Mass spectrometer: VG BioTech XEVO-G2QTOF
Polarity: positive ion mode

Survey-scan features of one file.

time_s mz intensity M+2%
697 152.105 3.0e2 -
697 568.464 2.6e2 -
697 202.178 2.4e2 -
697 458.322 2.1e2 -
697 741.352 1.9e2 -
697 631.108 1.6e2 -
697 459.323 1.5e2 -
698 490.284 4.4e2 -
698 502.367 3.2e2 -
698 254.153 3.1e2 -
698 469.280 2.6e2 -
698 568.486 2.5e2 -
698 363.151 1.8e2 -
698 198.148 1.8e2 -
698 512.795 1.7e2 -
698 507.225 1.6e2 -
699 633.454 3.5e2 -
700 502.354 4.3e2 -
700 158.117 3.2e2 -
700 152.109 2.7e2 -
700 111.019 1.6e2 -
700 130.162 1.5e2 -
700 705.485 1.4e2 -
700 335.211 1.3e2 -
701 353.213 2.1e2 -
701 277.103 1.5e2 -
703 541.218 5.5e2 -
703 351.196 4.5e2 -
703 153.139 3.5e2 -
703 501.349 3.1e2 -
703 170.096 2.3e2 -
703 591.411 2.3e2 -
703 1011.503 1.3e2 -
704 353.207 2.8e2 -
704 381.160 1.8e2 -
704 543.239 1.6e2 -
704 200.128 1.5e2 -
704 503.347 1.3e2 -
704 409.165 1.3e2 -
704 457.272 6.2e2 -
